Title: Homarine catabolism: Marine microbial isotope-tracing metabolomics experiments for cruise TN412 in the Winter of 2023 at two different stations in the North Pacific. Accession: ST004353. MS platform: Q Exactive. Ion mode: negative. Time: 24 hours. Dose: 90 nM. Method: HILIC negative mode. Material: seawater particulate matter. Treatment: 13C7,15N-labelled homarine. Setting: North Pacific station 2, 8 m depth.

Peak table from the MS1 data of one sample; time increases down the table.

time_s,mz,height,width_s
569,138.019,6.5e4,11
569,178.843,3.1e5,19
569,72.992,1.0e5,19
569,185.046,9.2e4,7
569,137.940,7.1e4,18
569,227.105,6.8e4,34
569,78.954,6.3e4,9
570,94.913,4.0e5,25
570,96.911,4.0e5,24
570,100.039,2.2e5,58
570,127.050,1.7e5,17
570,205.073,1.2e5,24
570,149.054,1.1e5,26
570,199.073,1.1e5,26
570,180.077,1.0e5,6
570,238.994,9.9e4,9
570,242.105,9.5e4,24
570,137.054,9.0e4,16
570,108.044,6.9e4,27
572,67.029,5.3e5,7
572,108.019,5.3e5,17
572,138.066,4.4e5,20
572,69.008,3.7e5,17
572,74.024,3.3e5,105
572,98.024,3.3e5,65
572,125.035,3.3e5,10
572,114.019,2.7e5,13
572,73.016,2.6e5,6
572,133.059,2.2e5,19
572,76.003,2.1e5,21
572,166.062,1.7e5,7
572,96.976,1.6e5,79
572,116.034,1.2e5,9
572,93.045,1.1e5,8
572,97.003,1.1e5,7
572,151.050,1.1e5,31
572,112.039,1.1e5,6
572,154.061,9.3e4,15
572,134.054,9.1e4,29
572,63.999,8.8e4,40
572,162.030,8.4e4,24
572,187.073,8.0e4,27
572,152.082,7.1e4,30
572,244.987,6.9e4,6
572,112.051,6.1e4,6
572,96.019,6.0e4,9
572,187.081,5.8e4,53
573,302.683,3.2e5,31
573,306.678,2.9e5,31
573,300.685,1.2e5,28
573,100.003,9.4e4,26
573,101.035,6.1e4,17
573,129.030,6.0e4,14
573,141.030,5.7e4,5
573,129.091,5.5e4,59
574,115.075,1.8e5,93
574,308.676,1.4e5,33
574,237.089,1.1e5,17
574,141.922,7.4e4,18
575,150.030,2.0e5,34
575,132.019,1.3e5,30
575,121.059,1.2e5,45
575,176.046,9.9e4,14
575,96.044,8.0e4,14
575,109.003,6.9e4,20
575,131.061,6.7e4,47
575,66.017,6.7e4,5
575,226.873,6.3e4,7
575,64.018,6.1e4,63
577,122.054,6.8e4,27
578,211.074,1.0e5,29
578,149.035,8.5e4,7
578,182.047,6.9e4,10
578,99.055,6.2e4,9
578,92.013,5.8e4,7
578,219.088,5.7e4,7
578,174.041,5.0e4,18
578,115.039,4.9e4,19
580,163.070,7.0e4,22
580,134.059,6.9e4,19
581,134.071,2.6e5,6
581,165.894,6.7e4,16
581,163.896,6.7e4,19
581,137.940,5.6e4,39
581,78.966,5.5e4,17
581,216.089,2.3e5,18
581,123.019,1.8e5,18
581,226.054,1.2e5,34
581,241.084,1.1e5,17
581,242.105,8.4e4,6
581,201.089,8.2e4,20
581,178.073,7.5e4,9
581,226.073,7.1e4,60
581,222.915,5.8e4,27
581,141.066,5.7e4,19
582,107.037,1.9e5,40
582,115.029,1.5e5,173
582,177.041,6.7e4,7
582,149.082,6.6e4,22
583,168.049,7.7e4,25
583,68.024,4.8e4,12
584,214.081,1.1e5,36
584,115.006,4.6e4,7
585,61.017,4.9e5,6
585,114.055,1.4e5,9
585,121.029,9.4e4,15
585,138.019,5.7e4,50
587,180.958,1.9e5,30
587,352.894,4.8e4,17
588,188.939,1.6e5,27
588,158.055,8.1e4,21
588,187.098,6.1e4,9
589,151.070,6.0e4,52
589,96.019,5.9e4,36
590,79.029,1.6e5,38
590,164.057,6.4e4,14
590,257.116,5.7e4,30
590,176.094,5.5e4,9
591,294.904,1.1e5,26
592,92.049,1.2e5,137
592,215.094,7.5e4,33
592,129.045,5.0e4,31
592,148.070,5.0e4,5
592,149.071,4.9e4,19
592,252.101,4.8e4,7
592,251.105,4.6e4,7
593,61.115,2.2e5,18
593,228.932,2.2e5,21
593,312.902,1.3e5,13
593,119.043,6.4e4,19
593,226.110,5.7e4,18
593,197.083,6.3e4,10
593,105.032,5.6e4,18
593,124.014,5.2e4,10
593,117.091,5.0e4,45
594,116.927,1.6e5,22
594,400.868,6.8e4,21
595,61.003,9.1e4,13
595,217.073,5.3e4,20
595,219.088,5.2e4,8
596,246.930,1.6e5,25
596,61.998,1.3e5,51
596,334.897,7.7e4,24
596,223.074,6.3e4,21
596,68.024,5.5e4,9
597,414.164,1.5e5,16
597,378.874,6.8e4,17
597,172.957,6.7e4,24
598,164.065,9.5e4,35
598,170.047,7.9e4,11
598,83.032,6.0e4,31
598,192.089,4.6e4,16
599,75.993,1.6e5,29
599,112.051,7.3e4,46
600,61.027,7.5e4,17
601,115.050,7.0e4,25
601,246.100,4.8e4,13
602,76.990,1.5e5,57
602,108.039,1.4e5,26
602,66.017,6.9e4,59
602,121.028,6.0e4,14
603,199.805,3.7e5,5
603,132.983,9.1e4,25
603,103.029,7.6e4,32
603,224.094,6.6e4,18
604,80.964,4.1e5,39
604,138.030,1.5e5,36
604,85.040,7.8e4,18
604,141.066,6.1e4,18
604,214.783,6.0e4,15
604,139.062,5.2e4,36
605,107.024,5.1e5,9
605,110.043,1.6e5,31
605,152.995,1.3e5,9
605,94.004,1.2e5,21
605,61.036,8.6e4,43
605,198.924,7.0e4,10
606,182.056,5.3e4,13
606,140.872,5.0e4,25
606,253.093,1.1e5,12
607,169.833,4.9e4,21
607,101.023,4.8e4,27
608,136.877,1.3e5,18
608,61.004,6.4e4,10
609,61.017,4.5e5,7
609,165.077,2.0e5,47
609,139.050,1.7e5,30
609,91.021,1.6e5,146
609,137.046,1.4e5,31
609,109.051,8.7e4,24
609,255.100,7.2e4,36
609,219.088,6.3e4,21
609,107.060,6.1e4,44
609,269.116,5.5e4,21
609,176.065,5.3e4,16
609,123.038,5.3e4,19
609,110.037,5.0e4,18
609,174.828,4.7e4,28
610,168.836,1.5e5,18
610,178.073,7.2e4,22
611,170.833,2.5e5,24
611,136.891,2.3e5,53
611,138.874,1.4e5,23
611,215.033,8.8e4,15
611,289.070,6.9e4,12
611,252.101,5.2e4,6
611,119.946,5.2e4,24
612,93.008,5.5e5,31
612,107.024,4.7e5,5
612,197.807,3.9e5,6
612,195.810,2.8e5,6
612,199.805,2.2e5,5
612,155.036,1.4e5,14
612,172.830,1.3e5,19
612,123.067,7.8e4,61
612,223.074,7.3e4,31
612,64.005,6.2e4,45
612,230.068,6.1e4,7
612,61.027,5.9e4,38
612,282.111,5.8e4,12
612,217.084,5.1e4,30
612,222.078,5.0e4,9
612,199.098,5.0e4,7
612,148.070,4.9e4,60
612,69.016,4.6e4,8
613,162.838,2.6e5,6
613,160.841,2.3e5,7
613,187.098,8.0e4,14
613,135.019,7.9e4,25
613,164.835,7.0e4,6
613,149.035,6.3e4,45
613,220.084,5.0e4,36
613,266.116,5.0e4,14
614,76.958,9.8e4,51
614,167.836,4.9e4,19
615,123.055,4.6e5,28
615,61.017,3.7e5,7
615,114.019,1.9e5,43
615,160.070,7.0e4,24
615,121.028,6.3e4,29
615,92.013,6.2e4,64
615,132.867,6.1e4,30
615,170.072,4.8e4,32
616,96.008,1.9e5,27
616,184.927,5.9e4,18
616,153.030,5.7e4,48
616,211.039,5.3e4,29
617,164.057,5.3e4,45
617,153.041,5.0e4,19
618,244.083,3.1e5,12
618,182.930,1.1e5,18
618,119.043,6.3e4,21
618,74.961,2.7e5,43
618,208.934,2.0e5,26
618,159.905,1.5e5,24
618,210.931,8.5e4,30
618,156.997,6.3e4,39
618,286.912,5.9e4,29
618,185.949,5.2e4,53
619,131.889,3.7e5,6
619,172.841,5.0e4,13
620,98.024,4.3e5,44
620,99.019,3.1e5,67
620,137.035,2.6e5,116
620,84.019,2.4e5,36
620,104.024,2.0e5,46
620,179.057,1.3e5,31
620,191.057,1.3e5,15
620,212.948,9.8e4,9
620,156.041,8.0e4,14
620,207.088,7.0e4,23
620,168.041,6.9e4,23
620,149.082,6.0e4,41
620,190.062,6.0e4,59
620,225.055,5.3e4,9
620,120.032,4.6e4,20
621,140.046,2.0e5,38
621,135.067,1.5e5,20
621,160.028,8.0e4,8
621,174.839,7.7e4,14
621,71.013,6.8e4,63
621,154.880,5.8e4,26
621,96.032,5.3e4,49
621,115.039,5.0e4,12
622,176.836,5.3e4,10
623,61.017,3.9e5,4
623,232.084,6.4e4,89
623,209.060,6.2e4,25
623,100.998,5.3e4,51
623,172.957,4.8e4,11
624,61.001,2.5e5,5
624,246.806,5.2e4,19
625,268.801,1.1e5,31
625,61.036,6.1e4,5
625,80.000,6.0e4,22
625,330.919,4.8e4,27
626,214.081,8.5e4,7
626,102.055,5.5e4,15
626,136.014,5.2e4,34
626,124.014,4.7e4,73
627,177.040,8.1e4,18
627,168.884,4.8e4,15
629,150.886,1.6e5,28
629,107.037,1.5e5,42
629,210.842,7.1e4,21
629,143.045,6.9e4,11
629,129.045,5.4e4,9
629,210.059,5.3e4,10
629,202.038,5.0e4,11
629,144.043,4.6e4,37
629,92.959,2.9e5,42
629,232.925,5.3e4,25
629,168.041,5.2e4,6
629,312.909,5.2e4,21
629,208.845,4.7e4,29
630,270.798,1.0e5,20
631,199.038,5.1e4,31
633,96.921,3.9e5,20
633,188.847,5.8e4,26
635,61.017,1.1e5,5
635,266.804,7.3e4,27
635,262.784,4.9e4,15
635,264.781,4.6e4,18
636,69.016,5.4e4,10
637,109.003,6.3e4,30
637,169.098,5.3e4,16
638,96.921,4.0e5,21
638,152.883,1.4e5,35
638,153.030,4.9e4,20
640,96.032,5.0e4,23
641,192.077,4.9e4,22
643,186.043,1.1e5,30
643,227.070,7.7e4,5
643,188.023,5.4e4,16
643,213.073,4.9e4,10
644,118.040,5.5e5,9
644,172.028,1.8e5,36
644,80.024,1.7e5,35
644,195.044,8.7e4,43
644,174.025,7.8e4,25
644,251.105,7.5e4,4
644,229.049,5.3e4,18
644,137.940,5.1e4,12
644,209.060,5.1e4,32
645,145.017,5.4e4,8
645,225.055,5.3e4,23
647,253.093,2.1e5,11
647,61.036,4.7e4,6
648,153.041,4.8e4,34
652,116.024,3.5e5,25
652,246.057,2.1e5,56
652,217.048,1.9e5,12
652,142.040,1.6e5,86
652,167.012,8.8e4,22
652,219.045,6.6e4,10
652,61.998,5.0e4,10
652,140.001,4.7e4,22
653,89.013,3.6e5,67
653,117.020,1.1e5,6
653,183.951,5.7e4,48
653,181.072,4.8e4,15
653,168.916,4.7e4,42
655,165.040,5.5e4,9
655,167.020,4.8e4,7
656,61.002,8.2e4,9
657,215.010,6.7e4,34
660,117.020,9.9e4,14
661,248.053,1.1e5,35
662,340.963,8.7e4,9
662,338.966,7.9e4,10
662,131.001,7.4e4,20
662,188.023,4.8e4,21
662,136.014,4.6e4,22
663,116.001,5.2e4,36
664,112.998,1.2e5,60
665,167.078,2.2e5,8
665,203.057,6.1e4,17
665,166.075,5.2e4,9
665,246.982,4.8e4,14
666,184.028,5.1e4,34
668,89.969,2.2e5,17
668,108.919,5.9e4,13
668,329.483,5.2e4,16
668,356.983,4.7e4,10
669,140.975,3.2e5,17
669,87.971,3.0e5,16
669,195.976,2.8e5,16
669,193.979,2.4e5,13
669,184.007,1.7e5,43
669,197.973,1.4e5,13
669,144.969,1.2e5,17
669,123.948,8.2e4,14
669,125.945,7.2e4,18
669,303.980,6.2e4,13
669,250.976,5.1e4,15
669,96.921,3.2e5,15
669,142.972,3.1e5,16
669,301.983,7.0e4,12
669,97.972,5.6e4,36
670,74.939,2.1e5,20
